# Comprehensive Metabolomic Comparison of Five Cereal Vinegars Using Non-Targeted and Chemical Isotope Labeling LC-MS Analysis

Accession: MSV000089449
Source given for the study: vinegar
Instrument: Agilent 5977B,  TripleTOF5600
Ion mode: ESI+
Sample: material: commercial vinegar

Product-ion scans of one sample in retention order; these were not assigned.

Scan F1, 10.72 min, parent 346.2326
[56.0532, 5]
[69.0717, 8]
[74.0623, 25]
[86.0978, 100]
[98.9801, 3]
[99.0428, 3]
[125.1026, 5]
[132.1023, 21]
[142.1219, 31]
[152.0739, 5]
[152.1049, 5]
[169.0520, 4]
[169.1314, 9]
[187.1445, 66]
[197.1269, 9]
[215.1375, 50]
[233.1491, 69]
[243.1305, 6]
[328.2213, 5]

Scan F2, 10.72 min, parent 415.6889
[70.0672, 41]
[72.0820, 20]
[110.0694, 17]
[121.9897, 8]
[151.1165, 9]
[171.1433, 23]
[186.1121, 8]
[200.1070, 8]
[243.1660, 23]
[252.1013, 12]
[252.1416, 15]
[261.0128, 9]
[264.1401, 12]
[270.0757, 9]
[278.0294, 12]
[292.1355, 14]
[301.1412, 10]
[328.6601, 50]
[329.1577, 17]
[342.6537, 31]
[351.6631, 10]
[351.6765, 10]
[361.1919, 28]
[365.1928, 11]
[389.1830, 22]
[393.1665, 82]
[393.1952, 15]
[415.6917, 100]

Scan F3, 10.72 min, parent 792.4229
[70.0664, 4]
[147.0754, 4]
[169.1324, 23]
[197.1335, 4]
[212.1038, 3]
[226.1169, 9]
[240.1080, 4]
[244.1275, 100]
[309.1589, 4]
[310.2031, 4]
[337.1479, 14]
[355.1583, 3]
[357.2162, 11]
[372.1834, 39]
[393.2483, 5]
[408.2184, 13]
[421.2482, 8]
[436.2113, 55]
[549.2963, 54]
[553.3266, 21]
[646.3593, 9]
[774.4212, 4]
[789.8707, 3]
[792.4164, 94]

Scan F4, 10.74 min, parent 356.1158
[70.0677, 20]
[72.0829, 28]
[116.0725, 20]
[123.0408, 10]
[139.0404, 9]
[144.0414, 16]
[151.0419, 25]
[152.0505, 64]
[155.0095, 9]
[155.0227, 10]
[167.0148, 15]
[170.0652, 26]
[172.0421, 10]
[174.0638, 10]
[191.0712, 23]
[198.0591, 75]
[200.0214, 11]
[207.0520, 27]
[210.0274, 11]
[216.0693, 100]
[217.0832, 54]
[217.0995, 11]
[221.0554, 11]
[241.1554, 22]
[249.0519, 21]
[266.9997, 9]
[267.0612, 14]
[338.2721, 45]

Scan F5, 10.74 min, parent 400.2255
[70.0685, 24]
[72.0845, 70]
[84.0473, 11]
[86.0979, 28]
[87.1053, 15]
[110.0670, 4]
[112.0786, 21]
[132.1046, 60]
[133.0884, 14]
[133.1006, 9]
[133.1079, 14]
[144.1015, 14]
[172.0698, 21]
[183.1463, 11]
[186.0965, 5]
[199.0307, 23]
[221.0963, 6]
[223.0521, 6]
[240.1221, 12]
[240.1385, 6]
[241.0820, 6]
[241.1444, 100]
[242.0822, 6]

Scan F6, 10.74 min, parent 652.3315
[70.0676, 4]
[279.1347, 36]
[376.1512, 4]
[376.1848, 100]
[423.2538, 11]
[423.2745, 8]
[634.2297, 4]
[652.3312, 7]

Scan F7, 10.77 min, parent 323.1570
[79.0544, 4]
[81.0361, 3]
[84.0465, 7]
[86.0953, 3]
[107.0854, 3]
[123.0500, 3]
[128.0659, 3]
[129.0628, 7]
[131.0888, 11]
[141.0723, 11]
[154.0203, 4]
[164.0767, 4]
[166.0785, 10]
[192.0685, 22]
[210.0746, 66]
[221.0793, 7]
[241.1925, 5]
[269.1890, 5]
[269.2029, 5]
[277.1203, 3]
[277.2119, 8]
[287.1039, 8]
[305.1546, 16]
[323.1561, 100]

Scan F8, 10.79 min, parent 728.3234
[70.0668, 6]
[130.0493, 4]
[147.0763, 11]
[217.1316, 13]
[227.1020, 8]
[244.1285, 100]
[245.1279, 4]
[338.1296, 5]
[485.2044, 4]
[488.2477, 35]
[728.3257, 45]

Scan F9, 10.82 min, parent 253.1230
[56.9679, 4]
[139.0342, 3]
[139.0393, 13]
[140.0412, 20]
[179.1124, 6]
[207.0755, 3]
[253.1221, 100]

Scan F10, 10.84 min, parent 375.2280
[70.0676, 100]
[71.0711, 36]
[72.0860, 7]
[84.0461, 27]
[85.0502, 11]
[103.0569, 4]
[104.0624, 6]
[120.0824, 77]
[121.0851, 55]
[136.0025, 7]
[150.0672, 8]
[165.0784, 4]
[166.0845, 37]
[167.0902, 40]
[170.0896, 4]
[181.0981, 73]
[182.1010, 78]
[183.1143, 4]
[187.0912, 4]
[208.1056, 4]
[209.0920, 40]
[210.0972, 44]
[215.1433, 8]
[264.1408, 16]
[269.0865, 4]
[283.0763, 48]
[357.1470, 7]
[375.2233, 19]

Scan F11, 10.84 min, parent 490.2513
[70.0668, 11]
[120.0821, 12]
[121.0845, 6]
[154.0737, 8]
[217.1316, 8]
[218.1333, 5]
[245.1292, 87]
[246.1320, 100]
[261.1805, 7]

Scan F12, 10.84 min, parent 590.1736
[70.0680, 42]
[181.0965, 13]
[215.1218, 14]
[227.1062, 20]
[244.1298, 43]
[245.1337, 31]
[263.1414, 89]
[264.1391, 93]
[283.0737, 39]
[299.0470, 100]
[300.0537, 98]
[320.1248, 13]
[337.1460, 23]
[338.1562, 21]
[345.0643, 14]
[346.0367, 12]
[346.0616, 87]
[350.1714, 18]
[351.1624, 15]
[407.1558, 13]
[465.2092, 13]
[471.2425, 19]
[544.1569, 16]
[544.1901, 22]
[545.2919, 19]
[555.2175, 15]
[572.2180, 18]
[572.2598, 60]

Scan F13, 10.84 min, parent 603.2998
[70.0683, 12]
[99.0468, 3]
[103.0516, 4]
[120.0795, 22]
[149.0662, 9]
[166.0875, 100]
[181.0960, 39]
[209.0916, 61]
[212.1220, 13]
[230.1432, 4]
[243.1354, 9]
[356.1609, 7]
[374.1695, 98]
[374.2194, 7]

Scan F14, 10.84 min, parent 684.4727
[70.0672, 8]
[86.0997, 3]
[104.0598, 3]
[183.1502, 15]
[184.1565, 11]
[211.1466, 21]
[212.1516, 16]
[213.1282, 5]
[229.1587, 9]
[246.1829, 9]
[321.1129, 4]
[341.0235, 14]
[342.1288, 11]
[342.2399, 100]
[343.2418, 94]
[344.0527, 6]
[367.1684, 6]
[429.0914, 7]
[440.1632, 5]
[455.1695, 7]

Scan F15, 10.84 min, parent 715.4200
[70.0676, 6]
[183.1503, 30]
[211.1438, 25]
[226.1205, 7]
[227.0989, 4]
[227.1250, 5]
[245.1781, 4]
[341.1819, 6]
[342.2382, 100]
[600.3058, 3]
[602.2872, 5]

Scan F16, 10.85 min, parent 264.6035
[56.9676, 41]
[70.0666, 76]
[91.0565, 75]
[103.0558, 31]
[120.0466, 38]
[120.0837, 54]
[124.0072, 30]
[136.0085, 86]
[138.0077, 29]
[142.0413, 57]
[147.0235, 27]
[154.0742, 74]
[159.0121, 100]
[160.9874, 30]
[169.0034, 38]
[169.0124, 29]
[172.1143, 38]
[185.0396, 34]
[190.0603, 43]
[191.0105, 34]
[193.0287, 37]
[199.0438, 28]
[204.0776, 29]
[217.1297, 36]
[219.0736, 56]
[228.0728, 34]
[245.1258, 56]
[256.0656, 68]

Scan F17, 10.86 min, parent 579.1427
[200.1113, 4]
[213.1189, 4]
[243.9610, 6]
[245.1334, 16]
[252.1156, 3]
[289.0914, 9]
[297.0494, 8]
[299.0479, 60]
[317.0375, 5]
[334.0944, 5]
[334.9919, 5]
[335.0257, 100]
[335.0831, 9]
[335.1098, 12]
[452.1197, 4]
[466.2344, 6]
[533.2118, 27]
[533.2334, 7]
[534.2952, 4]

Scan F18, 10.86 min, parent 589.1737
[70.0682, 7]
[181.0991, 6]
[191.0825, 4]
[209.0933, 6]
[213.1221, 4]
[217.1356, 5]
[226.1153, 7]
[240.0968, 5]
[244.1293, 30]
[257.1267, 5]
[263.1381, 31]
[299.0483, 100]
[301.0638, 6]
[317.0592, 7]
[337.1512, 9]
[345.0521, 47]
[350.1680, 12]
[354.1832, 8]
[364.1944, 4]
[461.2325, 6]
[469.2450, 4]
[470.2404, 11]
[543.1699, 17]
[544.2778, 8]
[562.2724, 5]
[571.2375, 5]
[571.2585, 5]
[572.2521, 5]

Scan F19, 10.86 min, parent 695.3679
[70.0687, 15]
[84.0483, 19]
[129.0670, 9]
[169.1387, 44]
[197.1255, 35]
[209.0894, 11]
[222.0932, 8]
[226.1167, 5]
[229.1562, 7]
[240.1021, 31]
[257.1221, 7]
[325.1639, 6]
[328.2229, 100]
[340.1513, 6]
[351.1262, 6]
[368.1563, 78]
[374.1666, 6]
[403.1539, 27]
[438.2679, 7]
[451.1195, 12]
[456.3035, 7]
[465.2106, 32]
[508.6841, 12]
[519.2706, 23]
[536.2820, 10]
[564.2614, 38]
[564.2916, 48]
[677.3797, 10]

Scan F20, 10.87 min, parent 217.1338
[55.0567, 44]
[70.0675, 5]
[73.0654, 10]
[82.0634, 14]
[103.0533, 23]
[105.0797, 8]
[120.0829, 8]
[172.1051, 100]
[217.1323, 22]

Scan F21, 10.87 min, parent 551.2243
[241.0895, 4]
[261.1011, 3]
[289.0943, 24]
[351.1095, 4]
[442.1409, 4]
[505.2029, 5]
[513.2038, 9]
[515.2227, 4]
[523.3712, 4]
[533.1672, 3]
[533.2139, 100]

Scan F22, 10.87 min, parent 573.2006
[283.0757, 100]
[301.0841, 4]
[329.0833, 51]
[344.2548, 5]
[527.1959, 12]

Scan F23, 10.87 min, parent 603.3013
[70.0669, 11]
[84.0479, 4]
[120.0815, 24]
[132.1010, 5]
[166.0858, 100]
[181.0976, 45]
[184.1303, 7]
[209.0887, 50]
[212.1248, 5]
[243.1333, 8]
[263.1299, 3]
[278.1208, 3]
[328.1570, 3]
[356.1439, 4]
[356.1617, 4]
[374.1672, 92]
[374.2281, 9]
[395.1090, 4]
[585.2083, 9]
[585.2651, 3]
[586.2299, 5]
[603.3023, 7]

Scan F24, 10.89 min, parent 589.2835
[70.0656, 8]
[146.0933, 4]
[147.0732, 7]
[181.0966, 8]
[209.0957, 8]
[213.1272, 7]
[217.1370, 5]
[226.1179, 9]
[239.1124, 4]
[240.0966, 7]
[244.1288, 44]
[257.1280, 8]
[263.1385, 9]
[299.0471, 50]
[337.1516, 21]
[345.0544, 19]
[354.1675, 7]
[354.1954, 5]
[373.1954, 5]
[461.2314, 11]
[465.2087, 22]
[469.2413, 13]
[470.2473, 8]
[543.1848, 10]
[544.2709, 13]
[562.2615, 5]
[572.2508, 4]
[589.2903, 100]

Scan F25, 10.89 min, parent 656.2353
[188.0390, 7]
[247.0399, 11]
[261.0115, 4]
[265.0494, 5]
[339.0990, 7]
[350.1192, 6]
[368.1372, 12]
[394.1062, 58]
[412.1199, 100]
[430.1253, 4]
[656.2419, 45]

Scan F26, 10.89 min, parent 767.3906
[70.0675, 5]
[86.0983, 6]
[130.0488, 4]
[147.0762, 12]
[166.0866, 4]
[181.0986, 5]
[209.0914, 3]
[227.0963, 6]
[243.1303, 5]
[244.1285, 100]
[254.1544, 4]
[367.2303, 16]
[373.1593, 4]
[374.1716, 5]
[394.1505, 4]
[394.2044, 7]
[395.2029, 5]
[395.2301, 10]
[524.2771, 16]
[767.3972, 39]

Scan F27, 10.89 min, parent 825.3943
[70.0673, 2]
[115.0870, 2]
[147.0744, 3]
[217.1299, 2]
[226.1180, 18]
[227.1238, 9]
[244.1301, 32]
[245.1309, 12]
[262.1567, 7]
[263.1677, 3]
[337.0199, 3]
[373.1883, 8]
[374.1888, 11]
[435.2030, 2]
[451.2188, 3]
[452.2118, 12]
[453.2153, 7]
[454.2243, 3]
[469.2375, 21]
[470.2425, 29]
[471.2378, 11]
[581.2643, 21]
[582.2685, 42]
[616.3116, 3]
[617.3114, 15]
[807.3743, 4]
[808.3628, 2]
[825.3892, 100]

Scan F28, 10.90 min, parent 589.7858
[70.0674, 19]
[120.0791, 6]
[128.0828, 7]
[147.0735, 14]
[181.0976, 16]
[207.1028, 8]
[209.0913, 24]
[226.1196, 12]
[227.0995, 9]
[239.1106, 6]
[244.1276, 100]
[245.1370, 18]
[257.1268, 13]
[292.1240, 7]
[292.1331, 6]
[337.1511, 54]
[338.1460, 13]
[338.1653, 9]
[354.1740, 13]
[355.1679, 19]
[380.6538, 7]
[452.2098, 6]
[465.2112, 18]
[466.2230, 15]
[469.2289, 20]
[470.2276, 21]
[501.2346, 15]
[563.2668, 13]

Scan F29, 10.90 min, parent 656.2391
[188.0353, 7]
[204.0227, 4]
[219.0387, 3]
[247.0353, 9]
[257.0995, 4]
[265.0549, 6]
[301.0821, 5]
[339.1013, 8]
[350.1087, 4]
[368.1269, 11]
[394.1052, 56]
[412.1192, 100]
[656.2369, 50]

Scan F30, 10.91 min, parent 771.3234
[231.0695, 4]
[249.0846, 6]
[396.1526, 47]
[397.1551, 100]
[398.1038, 3]
[398.1551, 76]
[563.2029, 27]
[771.3192, 39]
